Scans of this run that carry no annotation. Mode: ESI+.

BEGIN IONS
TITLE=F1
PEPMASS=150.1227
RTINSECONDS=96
91.054 11
106.064 11
119.074 6
120.079 9
122.096 10
134.096 71
134.142 4
134.934 10
135.104 100
136.107 10
END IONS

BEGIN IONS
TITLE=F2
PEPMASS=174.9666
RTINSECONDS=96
105.000 20
106.961 29
113.934 9
116.932 28
118.930 20
120.955 16
122.951 22
138.954 50
139.891 7
139.955 18
140.957 27
144.967 28
149.965 20
152.958 25
154.906 18
156.966 100
157.008 30
157.955 17
158.955 21
166.957 24
END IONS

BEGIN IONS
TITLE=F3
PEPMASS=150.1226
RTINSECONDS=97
91.054 10
106.066 10
107.070 10
107.976 8
108.081 10
116.931 13
119.072 10
120.080 23
121.087 10
122.019 12
123.101 16
132.083 5
134.096 95
135.104 100
135.956 11
136.107 10
136.937 12
148.118 10
END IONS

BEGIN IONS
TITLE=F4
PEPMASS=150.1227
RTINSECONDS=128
94.064 7
104.052 9
107.072 16
108.077 6
109.085 10
120.084 35
121.089 10
122.019 5
123.043 11
134.022 4
134.096 40
134.879 7
134.942 20
135.105 100
136.106 31
END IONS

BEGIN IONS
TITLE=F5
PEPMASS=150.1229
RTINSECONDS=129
94.078 9
104.052 12
107.074 9
108.084 11
115.969 15
118.935 11
118.980 10
120.080 38
122.100 9
134.097 49
134.940 14
135.104 100
136.108 15
137.109 9
148.110 9
END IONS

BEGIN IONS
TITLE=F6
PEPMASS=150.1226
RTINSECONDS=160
90.977 7
91.056 7
103.052 6
107.072 4
108.076 6
115.058 7
116.932 7
119.065 7
120.079 7
121.096 5
134.097 53
134.978 5
135.104 100
136.110 12
END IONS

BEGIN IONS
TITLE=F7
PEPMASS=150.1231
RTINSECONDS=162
79.053 8
93.071 10
94.062 11
104.010 9
104.056 5
105.060 9
106.064 5
108.080 13
118.065 8
120.080 19
121.083 11
122.094 8
134.096 57
135.104 100
136.108 15
147.934 5
END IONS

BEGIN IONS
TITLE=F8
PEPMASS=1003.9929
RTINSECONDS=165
150.130 19
225.107 10
664.814 9
664.948 6
685.915 10
764.592 12
774.695 11
795.629 13
941.962 18
943.881 9
943.993 100
944.273 9
944.989 43
945.117 7
946.004 16
950.821 5
END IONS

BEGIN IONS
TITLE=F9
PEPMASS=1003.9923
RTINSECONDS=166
56.976 5
817.918 11
928.033 5
943.988 100
944.073 16
944.193 12
945.000 14
945.992 11
967.457 6
END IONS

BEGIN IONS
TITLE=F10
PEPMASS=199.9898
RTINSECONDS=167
100.943 17
101.953 36
114.945 18
115.980 21
120.957 22
121.030 17
122.950 25
134.944 18
138.961 39
139.950 17
140.962 100
148.960 19
150.958 15
152.950 18
156.899 16
156.962 23
158.959 20
158.974 76
174.973 31
174.995 17
176.979 28
194.994 22
END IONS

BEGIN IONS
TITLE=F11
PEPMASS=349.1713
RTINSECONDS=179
124.081 70
136.979 80
139.073 91
153.019 91
156.889 65
172.931 75
181.083 96
193.939 78
214.885 74
215.008 72
230.925 70
234.861 84
239.027 78
243.047 96
244.928 67
246.175 80
249.933 75
264.930 78
265.102 67
274.852 70
274.932 75
319.365 100
END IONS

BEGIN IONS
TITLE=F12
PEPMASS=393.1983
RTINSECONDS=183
112.971 62
120.084 83
128.981 78
149.022 100
201.206 55
222.912 59
225.893 60
228.001 66
240.911 61
253.882 60
276.928 78
278.975 65
281.087 51
283.086 51
299.056 52
305.113 62
323.905 66
332.028 83
332.943 67
333.894 60
347.189 59
372.913 60
END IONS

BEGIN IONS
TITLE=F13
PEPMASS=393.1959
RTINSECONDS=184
110.977 63
115.096 89
137.060 76
142.999 62
148.838 61
149.024 84
195.110 100
201.099 59
212.917 71
222.036 60
230.925 83
232.956 63
252.900 65
257.919 77
261.112 68
261.849 80
261.913 84
289.883 63
306.899 62
307.139 62
334.186 95
335.114 77
END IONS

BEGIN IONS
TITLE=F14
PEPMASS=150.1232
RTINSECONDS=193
68.922 6
90.977 7
92.048 5
95.071 6
108.996 5
115.052 7
116.931 5
118.069 7
120.082 21
121.085 8
134.096 60
134.943 4
135.105 100
135.949 5
136.107 16
148.112 6
END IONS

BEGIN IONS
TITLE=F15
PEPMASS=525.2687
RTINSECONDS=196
111.042 87
172.965 53
236.909 47
251.086 72
265.105 64
267.036 71
269.177 64
277.101 54
284.064 67
288.046 57
293.070 47
298.145 74
300.921 55
323.865 49
348.990 100
367.178 60
367.887 64
397.966 65
399.894 86
412.925 54
437.342 87
514.214 63
END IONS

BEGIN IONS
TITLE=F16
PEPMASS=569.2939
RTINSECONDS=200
114.059 70
116.964 63
117.962 72
125.021 69
156.904 59
255.009 56
269.145 76
274.912 63
338.101 63
338.951 62
341.160 80
346.074 69
353.166 61
392.980 100
394.856 65
394.915 72
409.865 92
417.361 77
417.914 61
442.480 84
467.804 66
500.292 56
END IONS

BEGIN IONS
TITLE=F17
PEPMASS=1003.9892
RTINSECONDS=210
268.121 12
279.119 13
312.070 13
325.156 9
352.180 15
367.140 22
454.216 13
573.907 17
661.939 10
731.985 16
747.160 15
805.716 11
809.618 9
832.416 12
840.763 15
893.929 16
925.471 9
927.100 11
943.993 100
944.997 35
945.016 26
945.975 12
END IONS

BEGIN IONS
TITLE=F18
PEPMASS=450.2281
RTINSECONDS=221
60.918 64
129.101 67
173.086 96
309.176 67
309.947 70
312.102 63
319.201 76
334.819 63
343.365 58
349.113 62
352.710 64
353.372 100
360.236 64
364.856 66
371.109 61
373.367 79
384.887 68
389.166 64
403.140 58
407.170 78
434.873 57
447.169 68
END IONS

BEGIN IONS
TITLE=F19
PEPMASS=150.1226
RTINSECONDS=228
91.054 5
106.062 4
107.072 12
117.074 5
118.065 5
120.081 32
120.923 4
121.083 5
125.975 5
134.097 37
135.105 100
136.107 12
148.117 6
END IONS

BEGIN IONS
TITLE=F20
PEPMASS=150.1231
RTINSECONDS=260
94.066 7
105.059 5
120.081 17
134.096 44
135.104 100
136.108 10
150.126 24
END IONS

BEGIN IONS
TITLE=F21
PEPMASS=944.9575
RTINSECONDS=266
124.048 95
195.066 100
434.052 41
553.743 61
556.791 75
607.221 34
607.260 54
611.141 76
700.661 58
736.757 69
737.724 81
740.928 66
742.684 56
744.258 90
759.872 32
765.748 85
788.751 64
790.988 81
927.136 54
932.659 46
END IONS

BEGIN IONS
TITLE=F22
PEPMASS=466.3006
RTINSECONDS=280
135.117 20
158.082 35
164.115 19
171.118 16
183.119 17
199.149 23
203.142 23
209.133 38
210.137 26
211.150 28
213.166 25
227.144 41
227.181 18
229.155 28
237.166 17
241.199 18
318.204 19
319.246 59
337.253 74
338.254 52
412.282 100
413.287 36
END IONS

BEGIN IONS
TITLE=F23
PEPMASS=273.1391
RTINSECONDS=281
105.069 46
107.086 39
113.986 46
159.120 54
161.135 39
173.136 30
197.110 38
199.938 26
204.122 43
208.105 32
211.110 30
217.112 29
222.138 47
230.224 26
231.141 74
235.130 55
244.130 100
253.136 39
END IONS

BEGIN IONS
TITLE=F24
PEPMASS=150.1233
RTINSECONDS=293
106.067 5
107.070 6
120.082 14
134.097 56
135.105 100
136.107 12
137.112 4
150.126 31
END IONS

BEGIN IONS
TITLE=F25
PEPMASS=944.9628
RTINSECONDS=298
107.964 71
203.068 60
495.993 43
510.052 74
591.334 77
633.300 48
634.774 68
655.192 58
656.818 66
667.768 57
671.007 100
746.665 57
752.790 49
768.824 94
784.737 72
808.316 83
832.186 89
836.716 91
871.548 51
873.459 46
927.391 55
929.305 51
END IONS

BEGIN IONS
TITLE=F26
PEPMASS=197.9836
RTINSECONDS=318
120.953 7
122.953 20
123.011 19
137.980 16
138.950 100
139.111 5
140.958 25
141.971 22
150.958 15
156.964 26
157.963 13
158.969 53
161.957 10
168.924 9
168.968 16
174.974 55
176.982 20
177.958 14
184.093 12
194.908 18
END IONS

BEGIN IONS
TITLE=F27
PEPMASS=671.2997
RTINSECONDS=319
152.070 62
203.054 62
205.908 67
233.114 77
253.067 61
253.137 89
283.113 61
295.149 65
301.138 68
308.075 77
315.168 100
453.364 67
454.818 68
493.823 95
508.884 73
509.257 82
517.858 61
526.124 74
566.801 62
572.287 59
583.313 80
606.182 80
END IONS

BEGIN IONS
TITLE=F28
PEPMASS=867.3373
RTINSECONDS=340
219.098 7
279.155 7
299.083 7
435.014 7
437.192 9
437.222 10
451.251 8
451.310 10
452.232 7
453.166 100
454.167 29
455.168 12
456.164 12
461.211 10
465.057 8
634.247 7
698.812 7
701.649 11
704.855 7
714.791 6
719.486 10
740.689 7
END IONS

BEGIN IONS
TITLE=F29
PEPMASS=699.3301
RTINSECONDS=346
99.079 80
110.067 83
163.062 71
201.167 67
244.225 71
285.226 61
286.219 88
312.949 100
331.249 64
353.125 70
377.272 73
389.861 65
495.833 83
518.891 75
533.274 75
538.314 80
552.817 62
564.336 67
572.778 62
589.377 73
653.091 64
696.412 70
END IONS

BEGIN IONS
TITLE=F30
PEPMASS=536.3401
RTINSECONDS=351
104.106 100
105.110 46
107.091 50
123.046 50
123.079 47
132.101 72
133.107 44
178.103 44
187.107 45
239.092 46
252.144 50
255.975 47
275.169 44
292.985 48
306.149 52
309.172 48
327.831 45
353.877 45
365.151 47
393.871 47
418.332 48
420.746 49
END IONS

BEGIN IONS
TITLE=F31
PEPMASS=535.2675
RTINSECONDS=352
132.099 100
133.103 44
138.073 48
169.082 50
171.013 56
195.105 64
203.034 46
263.145 44
264.962 51
279.168 59
287.085 53
291.155 58
302.144 44
313.203 59
347.211 52
373.238 60
431.272 46
435.222 49
462.272 50
477.235 48
490.534 44
533.430 49
END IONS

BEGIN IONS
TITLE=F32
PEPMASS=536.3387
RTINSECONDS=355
104.107 100
125.018 5
132.102 26
133.106 6
143.085 6
184.076 5
193.081 4
222.128 4
237.108 4
247.135 5
252.148 5
319.233 5
331.876 7
362.222 5
377.187 6
403.963 5
439.237 6
444.110 5
453.287 5
475.297 4
491.230 5
522.214 5
END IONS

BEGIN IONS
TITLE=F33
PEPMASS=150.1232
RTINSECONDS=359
93.073 5
117.068 5
120.081 30
121.086 6
134.097 64
135.105 100
136.106 19
148.109 7
150.127 24
END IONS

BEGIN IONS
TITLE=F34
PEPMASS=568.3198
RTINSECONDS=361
117.069 11
123.039 14
135.082 10
184.075 100
185.079 46
263.129 9
275.146 10
279.159 9
281.017 8
293.224 10
304.109 9
304.894 9
313.069 10
333.194 10
337.114 9
354.855 10
366.187 9
371.251 9
395.236 10
417.833 10
447.325 11
482.265 10
END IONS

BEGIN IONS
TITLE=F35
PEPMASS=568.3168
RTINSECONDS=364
104.108 26
121.058 6
163.012 6
184.073 100
185.075 6
186.074 5
199.039 5
247.094 6
258.121 7
275.169 5
289.186 5
339.181 5
341.215 6
365.122 6
366.138 5
385.272 5
388.173 5
392.238 5
398.868 6
485.167 5
550.330 9
566.299 5
END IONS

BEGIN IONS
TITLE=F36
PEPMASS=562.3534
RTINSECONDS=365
104.107 100
132.102 68
171.120 14
178.109 35
184.076 12
191.109 13
223.037 15
224.126 13
238.133 15
251.146 17
252.145 14
254.129 13
274.130 12
313.171 15
328.152 15
333.227 13
334.896 13
340.106 15
393.264 13
414.844 14
440.001 13
505.291 14
END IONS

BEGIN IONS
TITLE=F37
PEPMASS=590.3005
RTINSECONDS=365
104.108 53
107.970 18
135.117 15
232.073 16
234.115 15
304.158 16
317.206 16
332.119 17
337.085 20
377.234 19
378.828 17
407.253 21
435.263 17
470.308 17
500.729 16
503.440 18
517.170 15
531.248 100
531.327 18
532.249 31
559.773 23
588.357 17
END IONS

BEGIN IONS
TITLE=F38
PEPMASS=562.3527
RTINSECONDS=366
104.105 100
105.109 26
132.105 62
178.109 37
181.087 33
193.092 29
229.114 35
234.133 24
237.148 30
239.126 25
247.132 27
252.143 32
267.124 24
281.224 28
292.008 30
298.908 23
304.199 24
311.226 23
343.114 24
359.262 27
441.371 30
491.341 27
END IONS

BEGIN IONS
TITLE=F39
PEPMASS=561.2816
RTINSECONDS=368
104.106 71
123.079 76
132.101 71
135.006 68
139.111 73
237.065 73
240.053 100
251.118 61
263.136 71
307.111 75
321.163 68
341.910 65
359.206 63
363.249 70
369.007 72
377.268 80
414.799 71
445.302 76
459.294 65
501.281 66
504.307 65
514.214 70
END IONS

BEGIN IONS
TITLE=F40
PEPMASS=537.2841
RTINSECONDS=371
104.107 67
121.098 70
123.086 81
165.090 63
185.042 63
189.021 79
193.081 62
213.081 84
232.929 65
263.161 63
271.075 64
281.144 60
293.125 74
295.135 79
297.149 68
327.882 77
340.892 68
393.224 60
395.212 100
409.229 79
477.309 74
535.307 65
END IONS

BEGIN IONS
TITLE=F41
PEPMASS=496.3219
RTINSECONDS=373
104.109 41
105.109 5
122.037 6
130.060 5
138.036 6
151.154 5
152.112 5
166.059 6
179.147 6
181.019 5
181.038 8
184.074 100
191.070 6
266.179 5
285.297 6
313.267 8
315.111 5
331.094 5
361.976 7
385.270 5
433.319 5
478.336 13
END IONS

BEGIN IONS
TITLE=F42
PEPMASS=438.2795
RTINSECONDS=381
91.056 21
122.101 19
123.081 19
155.017 22
186.224 20
221.121 24
237.114 18
266.284 100
267.289 25
277.137 17
284.299 35
304.119 21
351.153 20
352.135 17
357.138 17
358.150 17
363.856 15
364.262 20
365.267 15
375.380 26
421.224 18
422.254 15
END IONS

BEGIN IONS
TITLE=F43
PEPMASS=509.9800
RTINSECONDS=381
106.014 23
137.058 22
158.965 23
221.112 21
222.128 22
250.191 27
283.109 20
303.228 20
312.101 23
328.881 25
376.905 32
381.050 22
392.873 32
397.093 20
422.266 27
453.282 100
454.279 20
463.094 22
471.263 21
473.351 23
507.345 23
508.290 21
END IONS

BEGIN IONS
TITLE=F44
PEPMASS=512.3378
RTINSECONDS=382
107.968 14
165.095 14
197.086 14
198.029 18
237.114 16
254.964 19
269.050 19
281.100 15
284.961 14
291.223 14
294.131 14
298.898 19
298.980 20
358.161 19
387.315 20
409.266 41
415.244 16
420.885 16
437.221 16
438.253 15
453.283 100
455.284 21
END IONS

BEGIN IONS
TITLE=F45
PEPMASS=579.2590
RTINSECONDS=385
115.037 15
125.103 16
134.025 16
176.977 19
193.081 15
215.998 14
220.946 18
226.947 15
247.122 17
249.007 42
295.169 19
305.022 14
327.900 15
353.269 100
354.267 15
431.741 14
441.108 14
442.304 16
445.214 14
461.249 15
469.479 14
517.341 15
END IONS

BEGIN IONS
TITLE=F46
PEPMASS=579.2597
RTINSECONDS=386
100.046 17
194.089 16
212.985 16
216.151 15
249.003 30
266.140 17
309.162 15
341.056 30
353.268 100
354.270 33
359.866 19
385.144 15
389.256 15
391.761 19
395.276 15
409.136 18
449.212 22
494.907 15
524.327 16
530.543 16
577.357 30
577.421 16
END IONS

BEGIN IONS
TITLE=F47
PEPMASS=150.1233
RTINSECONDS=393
120.080 18
134.097 53
135.105 100
136.107 8
150.127 23
END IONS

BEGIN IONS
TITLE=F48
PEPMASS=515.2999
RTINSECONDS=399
163.152 77
166.936 75
185.044 76
189.045 76
219.131 85
221.062 80
226.076 97
226.959 100
261.025 80
293.180 76
314.878 75
329.188 93
336.190 99
339.156 72
343.867 79
353.151 79
362.851 76
388.452 75
402.845 70
428.250 77
451.125 90
457.288 70
END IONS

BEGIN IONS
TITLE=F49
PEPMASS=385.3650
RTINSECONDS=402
107.087 8
109.100 11
123.079 4
133.059 12
142.020 8
174.135 8
197.159 10
239.868 9
240.923 7
250.944 8
265.050 14
280.897 7
292.866 6
324.325 100
324.707 4
325.327 16
326.223 5
326.345 9
333.244 8
383.272 8
END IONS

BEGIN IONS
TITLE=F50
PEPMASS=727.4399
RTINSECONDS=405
155.099 86
167.116 100
209.068 78
215.186 86
249.141 94
338.163 72
371.189 69
373.201 74
375.315 58
397.201 88
418.289 85
430.894 60
437.975 68
511.132 60
524.788 66
559.175 58
573.759 95
593.907 74
610.836 77
669.380 60
709.084 63
718.308 69
END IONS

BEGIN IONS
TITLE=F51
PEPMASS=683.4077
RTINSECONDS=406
115.084 100
270.973 67
299.111 82
309.169 53
321.146 74
328.935 97
361.317 65
369.233 70
372.099 55
393.193 79
399.942 77
421.290 68
455.829 71
479.250 82
533.688 71
562.814 79
577.933 65
590.749 82
590.855 52
636.154 76
680.387 56
681.392 79
END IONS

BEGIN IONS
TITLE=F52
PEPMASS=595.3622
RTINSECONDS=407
137.100 76
197.078 72
223.093 65
237.114 91
238.096 59
254.933 100
285.105 61
285.129 84
293.244 57
315.157 57
335.123 69
346.870 81
351.146 67
351.254 63
389.166 79
399.218 68
432.366 76
465.268 64
479.324 68
550.386 68
570.189 63
593.378 77
END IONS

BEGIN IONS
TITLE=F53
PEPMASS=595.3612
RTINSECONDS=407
177.091 58
181.086 58
191.067 64
209.076 57
233.105 76
245.115 69
281.171 64
283.119 59
285.136 58
291.020 70
301.145 100
315.157 70
324.891 62
337.099 56
353.877 59
365.133 53
365.262 59
437.210 67
469.174 60
495.302 59
525.234 63
537.298 70
END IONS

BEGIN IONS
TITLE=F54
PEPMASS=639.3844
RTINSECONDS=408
219.095 50
226.950 100
242.923 48
251.162 58
301.156 40
307.251 49
332.801 40
335.184 66
336.190 46
345.223 50
363.242 42
374.906 45
378.231 41
494.846 40
511.794 60
526.270 57
542.737 50
549.350 40
573.373 44
592.230 47
593.306 43
637.419 40
END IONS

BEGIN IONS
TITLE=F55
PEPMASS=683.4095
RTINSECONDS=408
181.086 89
193.089 81
201.164 64
283.160 57
291.193 75
292.230 65
345.205 100
353.155 71
353.245 81
376.890 62
391.289 94
396.887 75
407.271 76
408.838 70
427.838 65
481.802 71
504.803 70
547.216 81
567.342 64
592.850 86
604.204 60
642.918 73
END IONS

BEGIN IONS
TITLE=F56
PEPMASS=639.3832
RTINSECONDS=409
125.105 64
158.960 100
211.150 90
219.095 88
221.156 97
223.090 88
237.108 74
289.924 71
313.168 88
315.270 67
347.270 69
353.170 83
365.136 72
371.166 91
410.829 79
450.259 79
506.315 78
554.868 69
567.308 67
593.349 67
617.375 72
637.347 83
END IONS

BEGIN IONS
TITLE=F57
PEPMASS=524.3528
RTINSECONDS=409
104.104 32
124.030 19
184.073 100
185.073 21
237.120 16
265.037 19
265.137 15
265.212 14
277.187 14
300.935 16
320.953 16
333.273 16
341.310 15
349.172 13
354.300 35
373.159 17
381.241 14
433.268 16
435.305 15
439.096 14
506.341 25
522.337 18
END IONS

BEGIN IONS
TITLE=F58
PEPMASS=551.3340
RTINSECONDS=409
120.988 76
170.096 85
203.023 85
219.086 66
227.091 100
261.183 72
270.328 76
271.319 81
281.144 82
291.240 79
293.207 74
305.144 68
323.267 76
331.187 85
335.234 84
359.281 75
365.156 75
366.065 68
366.999 75
382.859 78
425.474 91
467.795 69
END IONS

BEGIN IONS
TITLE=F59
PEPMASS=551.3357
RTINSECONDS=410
133.986 62
137.055 62
137.100 81
178.125 68
181.094 82
197.078 65
267.118 83
301.135 72
306.212 65
352.246 63
367.212 59
382.890 100
394.294 78
409.140 67
418.166 67
423.215 59
433.268 59
447.244 71
467.304 60
471.219 85
488.314 85
491.358 82
END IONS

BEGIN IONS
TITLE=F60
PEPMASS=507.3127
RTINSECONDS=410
132.990 100
153.135 82
173.135 65
191.142 92
207.104 72
233.156 69
235.139 85
243.128 75
264.163 75
276.256 82
294.179 73
301.107 79
319.187 75
333.200 79
349.198 63
365.201 62
381.209 93
392.277 79
415.318 63
435.334 82
446.340 78
487.310 70
END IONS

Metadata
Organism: Acropora yongei
MS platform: maXis
Study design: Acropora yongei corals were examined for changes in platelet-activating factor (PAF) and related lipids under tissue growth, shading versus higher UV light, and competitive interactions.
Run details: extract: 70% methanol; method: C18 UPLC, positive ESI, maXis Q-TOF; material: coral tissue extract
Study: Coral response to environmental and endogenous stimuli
